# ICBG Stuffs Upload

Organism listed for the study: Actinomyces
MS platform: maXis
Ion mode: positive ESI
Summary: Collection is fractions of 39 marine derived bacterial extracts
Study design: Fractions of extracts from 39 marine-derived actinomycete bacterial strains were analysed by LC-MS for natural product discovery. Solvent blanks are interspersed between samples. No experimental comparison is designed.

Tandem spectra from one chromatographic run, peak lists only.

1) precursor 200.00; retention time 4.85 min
156.96 (100), 140.96 (74), 138.96 (43), 176.98 (39), 174.99 (36), 174.97 (35), 157.96 (33), 152.45 (26), 45.91 (25), 90.86 (25), 121.95 (25), 128.33 (23), 168.92 (23), 122.95 (23)

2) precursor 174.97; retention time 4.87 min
156.96 (100), 174.97 (52), 148.97 (24), 142.98 (23), 140.97 (23), 175.03 (21), 123.95 (20), 134.94 (20), 120.94 (19), 66.84 (19), 144.98 (18), 56.25 (18), 86.85 (18), 138.95 (18)

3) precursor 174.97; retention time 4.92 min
174.97 (100), 138.95 (64), 156.96 (44), 132.00 (28), 154.66 (26), 106.97 (24), 112.99 (23), 156.86 (22), 157.97 (22), 107.58 (21), 134.94 (21), 160.10 (21), 139.95 (20), 116.93 (20)

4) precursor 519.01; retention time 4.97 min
312.46 (100), 492.86 (95), 104.50 (91), 412.99 (87), 255.99 (83), 447.92 (83), 283.47 (78), 292.48 (70), 395.89 (70), 410.82 (70), 413.35 (70), 384.82 (65), 461.30 (65), 395.47 (63)

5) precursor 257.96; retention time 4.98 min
234.95 (100), 216.93 (68), 200.92 (59), 236.94 (55), 182.54 (53), 140.01 (47), 55.76 (45), 194.91 (43), 198.97 (42), 116.95 (41), 218.93 (41), 51.31 (39), 198.92 (38), 176.06 (37)

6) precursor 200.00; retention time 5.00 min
156.96 (100), 138.96 (89), 174.98 (73), 176.98 (72), 122.95 (71), 175.97 (66), 121.82 (52), 174.97 (51), 121.96 (44), 50.85 (42), 56.73 (42), 45.41 (39), 123.96 (37), 65.54 (36)

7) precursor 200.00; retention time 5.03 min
158.97 (100), 156.97 (47), 138.96 (33), 176.99 (33), 174.98 (30), 140.96 (25), 120.95 (24), 175.99 (21), 139.87 (20), 168.96 (20), 152.95 (19), 157.97 (18), 132.07 (17), 139.96 (16)

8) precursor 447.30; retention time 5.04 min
447.29 (100), 259.94 (21), 277.86 (21), 339.39 (19), 365.36 (19), 445.29 (19), 273.17 (18), 368.10 (18), 253.95 (18), 334.97 (17), 386.82 (17), 354.85 (16), 182.11 (15), 397.18 (15)

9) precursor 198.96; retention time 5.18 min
156.97 (100), 158.97 (64), 156.96 (57), 176.98 (55), 138.96 (48), 174.98 (43), 120.95 (40), 68.22 (36), 122.95 (36), 156.73 (34), 107.21 (33), 136.46 (31), 157.07 (29), 159.97 (29)

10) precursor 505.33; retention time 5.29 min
505.33 (100), 458.46 (31), 321.37 (27), 322.88 (27), 356.38 (25), 285.72 (24), 351.37 (24), 396.86 (23), 401.82 (23), 323.53 (22), 89.28 (21), 291.40 (20), 338.86 (20), 392.74 (19)

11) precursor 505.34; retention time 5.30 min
505.34 (100), 391.85 (16), 272.15 (13), 445.99 (13), 358.25 (13), 416.18 (13), 425.82 (12), 444.82 (12), 453.86 (12), 269.14 (12), 289.01 (11), 372.09 (11), 324.88 (11), 466.83 (11)

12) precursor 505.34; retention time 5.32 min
505.34 (100), 119.05 (33), 211.15 (29), 392.85 (29), 196.09 (28), 298.88 (28), 457.82 (28), 242.08 (25), 482.76 (25), 378.83 (24), 238.87 (23), 199.10 (23), 499.79 (23), 158.87 (22)

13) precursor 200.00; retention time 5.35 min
174.97 (100), 156.96 (60), 176.98 (46), 158.97 (41), 140.96 (33), 129.06 (33), 154.26 (32), 134.94 (28), 138.96 (27), 139.97 (26), 101.95 (26), 138.95 (25), 120.95 (25), 125.00 (24)

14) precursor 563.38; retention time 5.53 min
563.38 (100), 406.77 (14), 454.93 (14), 480.36 (13), 563.52 (13), 367.87 (12), 447.83 (12), 389.27 (11), 461.24 (11), 563.15 (11), 50.67 (11), 343.96 (11), 231.11 (10), 428.84 (10)

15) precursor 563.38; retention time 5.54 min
563.38 (100), 218.46 (26), 511.00 (25), 240.91 (21), 288.83 (19), 338.85 (19), 328.84 (18), 352.84 (18), 226.95 (17), 360.10 (17), 394.79 (17), 561.36 (17), 546.97 (17), 289.86 (15)

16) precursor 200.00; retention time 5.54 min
174.97 (100), 158.97 (65), 157.96 (58), 156.96 (56), 140.97 (41), 163.47 (36), 134.94 (35), 51.05 (34), 66.34 (33), 122.95 (32), 180.95 (32), 169.96 (31), 121.95 (30), 120.95 (29)

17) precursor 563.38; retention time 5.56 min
563.38 (100), 390.85 (24), 430.79 (22), 563.27 (21), 456.86 (18), 451.38 (16), 535.66 (16), 436.81 (16), 459.29 (16), 307.31 (16), 491.31 (16), 303.89 (14), 476.27 (14), 133.09 (13)

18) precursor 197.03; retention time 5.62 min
156.96 (100), 120.95 (69), 158.98 (57), 138.95 (49), 140.58 (36), 73.84 (32), 88.80 (32), 140.95 (32), 128.95 (30), 179.05 (29), 105.00 (25), 130.23 (25), 169.08 (24), 193.05 (20)

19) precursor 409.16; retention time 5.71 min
409.16 (100), 325.41 (20), 370.88 (19), 229.09 (17), 224.86 (17), 289.74 (16), 350.87 (15), 213.08 (15), 290.12 (15), 281.25 (14), 289.10 (14), 294.36 (14), 112.05 (14), 349.86 (14)

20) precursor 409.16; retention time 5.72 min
409.16 (100), 289.10 (17), 259.35 (14), 309.87 (9), 148.04 (9), 275.56 (9), 281.93 (9), 285.93 (9), 327.26 (9), 194.92 (8), 201.08 (8), 327.89 (8), 160.99 (8), 185.01 (7)

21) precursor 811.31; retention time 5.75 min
425.14 (100), 426.14 (30), 427.14 (17), 425.19 (15), 394.12 (4), 74.98 (3), 456.48 (3), 428.14 (3), 389.29 (3), 424.96 (3), 664.72 (3), 403.12 (3), 107.26 (3), 418.96 (3)

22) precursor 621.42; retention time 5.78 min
621.42 (100), 409.16 (73), 410.16 (40), 237.12 (28), 308.88 (28), 409.21 (21), 176.12 (20), 314.84 (20), 438.86 (20), 556.29 (20), 590.12 (20), 202.12 (19), 205.12 (19), 102.07 (19)

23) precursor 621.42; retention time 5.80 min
621.42 (100), 409.16 (30), 243.97 (24), 359.39 (22), 501.32 (20), 247.13 (20), 389.26 (20), 317.01 (20), 342.96 (18), 605.35 (18), 124.08 (17), 402.01 (17), 619.42 (17), 132.07 (16)

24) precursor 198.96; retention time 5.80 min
174.97 (100), 176.98 (64), 156.96 (59), 138.95 (46), 51.30 (45), 185.05 (45), 156.98 (42), 79.55 (40), 129.48 (40), 106.99 (38), 122.95 (38), 158.98 (38), 95.77 (35), 63.06 (35)

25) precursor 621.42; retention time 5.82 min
621.42 (100), 235.13 (27), 261.41 (27), 511.41 (27), 466.81 (25), 394.86 (25), 350.88 (23), 250.08 (23), 310.69 (23), 562.75 (22), 454.78 (21), 597.34 (20), 621.50 (20), 136.00 (19)

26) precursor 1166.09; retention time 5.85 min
245.08 (100), 246.08 (77), 246.15 (38), 482.23 (36), 835.62 (31), 147.57 (30), 969.48 (30), 963.02 (29), 302.88 (28), 244.10 (26), 930.60 (26), 524.80 (25), 1010.73 (25), 247.08 (22)

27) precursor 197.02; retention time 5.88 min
156.96 (100), 138.95 (83), 176.98 (46), 196.90 (32), 61.64 (29), 140.96 (29), 158.97 (26), 90.06 (25), 174.98 (25), 120.95 (25), 152.95 (24), 175.98 (24), 138.09 (23), 77.61 (20)

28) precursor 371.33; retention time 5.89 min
268.26 (100), 268.31 (30), 270.85 (30), 207.05 (28), 308.36 (28), 119.05 (26), 151.01 (26), 268.30 (26), 236.02 (25), 174.07 (23), 352.44 (23), 298.14 (23), 100.27 (22), 212.21 (21)

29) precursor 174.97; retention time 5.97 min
174.97 (100), 156.96 (91), 138.97 (72), 138.95 (67), 139.96 (54), 122.95 (53), 156.98 (50), 175.13 (49), 158.09 (48), 141.96 (43), 117.89 (41), 149.91 (41), 147.06 (40), 129.08 (36)

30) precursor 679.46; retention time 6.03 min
679.46 (100), 464.82 (35), 469.74 (35), 599.06 (33), 410.18 (32), 485.81 (32), 245.15 (32), 582.77 (32), 659.36 (26), 503.82 (25), 573.75 (25), 179.07 (24), 485.85 (24), 535.78 (24)

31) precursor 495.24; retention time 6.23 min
495.23 (100), 347.21 (25), 409.14 (23), 202.11 (20), 373.77 (20), 466.23 (20), 335.16 (19), 336.87 (19), 360.88 (18), 381.16 (18), 448.90 (18), 320.87 (17), 485.82 (17), 358.13 (16)

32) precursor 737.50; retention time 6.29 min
737.50 (100), 142.09 (26), 471.38 (26), 551.74 (25), 423.78 (24), 573.73 (24), 345.20 (23), 88.80 (23), 466.82 (23), 326.87 (22), 556.81 (22), 522.28 (20), 737.41 (20), 539.10 (19)

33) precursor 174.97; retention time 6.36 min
156.95 (100), 138.95 (44), 170.96 (43), 175.13 (42), 52.51 (39), 138.98 (34), 121.04 (33), 134.94 (33), 174.97 (32), 160.10 (31), 114.96 (28), 168.64 (27), 157.97 (26), 95.16 (19)

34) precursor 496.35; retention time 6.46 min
184.07 (100), 251.11 (22), 162.95 (22), 125.00 (21), 104.10 (19), 256.90 (19), 102.10 (19), 185.08 (16), 322.86 (15), 258.11 (15), 315.11 (15), 383.15 (14), 165.09 (13), 460.88 (13)

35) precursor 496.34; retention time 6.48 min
184.07 (100), 125.00 (46), 161.07 (37), 305.00 (31), 104.11 (30), 58.06 (28), 334.88 (28), 99.00 (27), 251.17 (27), 123.08 (26), 310.86 (26), 235.13 (25), 291.11 (24), 209.09 (23)

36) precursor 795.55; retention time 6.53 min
795.55 (100), 235.09 (33), 362.27 (31), 133.69 (28), 610.24 (27), 612.75 (25), 732.65 (24), 628.85 (22), 792.56 (22), 135.01 (22), 458.82 (21), 635.87 (18), 393.29 (18), 288.92 (17)

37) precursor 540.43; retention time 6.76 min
340.32 (100), 102.09 (55), 123.11 (48), 283.26 (48), 341.32 (35), 284.26 (29), 452.93 (24), 152.46 (23), 128.10 (23), 321.93 (22), 247.98 (19), 480.98 (19), 51.18 (19), 80.23 (18)

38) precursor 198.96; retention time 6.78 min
122.95 (100), 174.97 (57), 157.96 (49), 96.38 (46), 134.94 (45), 133.09 (44), 164.06 (41), 140.96 (39), 156.98 (35), 138.95 (28), 176.41 (26), 156.96 (25), 98.42 (22), 176.48 (20)

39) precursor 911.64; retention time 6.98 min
911.62 (100), 357.40 (31), 347.03 (27), 774.02 (27), 240.97 (25), 660.65 (23), 226.95 (22), 294.95 (22), 577.50 (22), 584.37 (22), 414.84 (22), 151.09 (20), 734.75 (18), 694.16 (17)

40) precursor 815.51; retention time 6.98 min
815.51 (100), 815.61 (35), 321.93 (29), 409.10 (24), 365.17 (23), 701.57 (23), 272.16 (21), 487.17 (20), 184.32 (19), 635.25 (19), 431.84 (18), 443.34 (17), 454.33 (17), 270.97 (17)

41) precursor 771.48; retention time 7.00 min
771.49 (100), 513.29 (16), 541.78 (16), 507.28 (12), 226.95 (12), 685.38 (12), 443.26 (11), 769.49 (11), 638.78 (11), 294.94 (11), 293.13 (11), 200.12 (10), 213.01 (10), 445.29 (10)

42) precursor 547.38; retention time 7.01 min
547.38 (100), 230.93 (34), 294.89 (22), 201.05 (21), 545.37 (20), 110.27 (20), 298.98 (19), 358.91 (19), 404.85 (18), 432.26 (16), 545.16 (16), 547.43 (16), 302.62 (16), 55.01 (15)

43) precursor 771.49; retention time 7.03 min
771.49 (100), 380.23 (16), 613.47 (15), 267.96 (15), 197.08 (14), 233.09 (14), 330.90 (14), 399.84 (13), 303.15 (13), 447.38 (13), 456.85 (12), 464.80 (12), 636.70 (12), 375.19 (12)

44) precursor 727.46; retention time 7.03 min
727.46 (100), 727.61 (12), 567.25 (10), 244.12 (10), 496.27 (9), 319.09 (9), 700.42 (9), 184.11 (8), 597.51 (8), 332.16 (8), 506.79 (8), 571.13 (8), 229.11 (8), 347.16 (8)

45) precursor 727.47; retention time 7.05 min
727.46 (100), 641.35 (20), 110.03 (16), 475.43 (13), 287.13 (13), 109.01 (12), 216.14 (12), 478.27 (11), 638.40 (11), 666.00 (11), 568.82 (11), 305.16 (11), 641.39 (11), 463.24 (10)

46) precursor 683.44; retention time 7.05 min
683.43 (100), 111.05 (24), 419.21 (20), 681.50 (20), 287.14 (20), 474.73 (20), 344.95 (19), 313.14 (18), 554.00 (18), 370.89 (17), 111.12 (17), 152.08 (17), 345.61 (17), 263.14 (16)

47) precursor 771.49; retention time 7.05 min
771.48 (100), 301.15 (37), 771.55 (34), 649.86 (33), 419.34 (32), 597.76 (32), 401.28 (30), 285.14 (29), 740.63 (28), 417.36 (27), 226.99 (27), 409.87 (27), 751.52 (26), 287.14 (25)

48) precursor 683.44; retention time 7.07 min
683.43 (100), 597.32 (42), 599.42 (18), 169.08 (14), 137.06 (14), 246.12 (14), 375.21 (13), 569.23 (13), 123.04 (12), 215.11 (12), 371.22 (12), 463.30 (12), 611.37 (12), 683.51 (12)

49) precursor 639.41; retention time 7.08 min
639.41 (100), 553.30 (17), 279.48 (13), 198.43 (11), 155.08 (10), 392.86 (10), 467.32 (10), 607.04 (9), 243.13 (9), 406.82 (9), 226.94 (9), 170.09 (8), 371.18 (8), 186.10 (8)

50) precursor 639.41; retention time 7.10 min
639.41 (100), 271.15 (19), 553.30 (17), 273.12 (14), 199.10 (12), 207.13 (12), 243.12 (12), 127.03 (11), 217.66 (11), 136.38 (11), 581.31 (11), 139.08 (11), 295.17 (11), 315.18 (10)

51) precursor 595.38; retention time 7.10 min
595.38 (100), 509.27 (21), 245.06 (17), 375.33 (15), 127.04 (14), 259.11 (14), 584.34 (14), 276.17 (14), 300.88 (13), 335.25 (13), 132.99 (13), 171.06 (13), 510.26 (13), 134.07 (12)

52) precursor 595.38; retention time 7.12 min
595.38 (100), 509.27 (17), 201.08 (11), 469.25 (11), 186.08 (10), 100.93 (9), 232.12 (9), 161.10 (9), 199.10 (9), 307.14 (9), 325.15 (9), 158.96 (8), 215.87 (8), 509.33 (8)

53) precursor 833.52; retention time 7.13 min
283.02 (100), 143.06 (37), 177.09 (35), 430.37 (34), 184.07 (30), 655.46 (28), 833.51 (28), 682.88 (27), 168.93 (27), 211.06 (27), 430.93 (27), 831.00 (26), 64.81 (25), 551.50 (25)

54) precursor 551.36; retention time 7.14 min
551.35 (100), 199.09 (21), 232.09 (14), 171.06 (12), 466.26 (9), 467.44 (9), 549.34 (9), 79.52 (9), 61.29 (8), 156.07 (8), 387.08 (8), 139.03 (8), 311.23 (8), 232.96 (7)

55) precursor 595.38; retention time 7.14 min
595.38 (100), 366.94 (16), 163.68 (14), 459.96 (13), 271.16 (12), 307.19 (12), 101.84 (12), 237.15 (11), 518.38 (11), 292.88 (11), 332.08 (11), 372.17 (11), 494.80 (11), 348.90 (10)

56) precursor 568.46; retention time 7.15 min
368.35 (100), 311.29 (42), 369.36 (37), 158.97 (29), 226.95 (26), 102.09 (23), 124.12 (18), 328.31 (18), 167.34 (17), 474.81 (17), 123.12 (17), 272.87 (17), 568.30 (16), 184.18 (15)

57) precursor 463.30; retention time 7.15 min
463.30 (100), 115.07 (29), 398.32 (27), 100.99 (26), 305.85 (26), 312.06 (26), 447.27 (24), 354.39 (24), 461.22 (23), 240.91 (22), 353.86 (22), 319.21 (20), 437.19 (20), 377.20 (19)

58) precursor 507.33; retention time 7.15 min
507.33 (100), 373.16 (26), 260.89 (16), 244.12 (15), 505.34 (15), 267.16 (14), 353.88 (14), 381.22 (14), 421.21 (12), 157.08 (11), 180.98 (11), 221.08 (11), 244.89 (11), 308.14 (11)

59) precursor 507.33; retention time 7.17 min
507.33 (100), 421.22 (12), 381.19 (12), 215.10 (9), 435.23 (9), 141.72 (8), 113.06 (7), 158.66 (7), 183.09 (7), 193.09 (7), 382.21 (7), 446.24 (6), 447.23 (6), 405.22 (6)

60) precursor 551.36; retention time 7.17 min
551.35 (100), 465.25 (18), 220.95 (15), 220.93 (14), 155.07 (12), 323.21 (11), 117.31 (11), 247.16 (11), 303.19 (11), 215.08 (11), 346.90 (10), 379.19 (10), 153.39 (10), 481.25 (10)
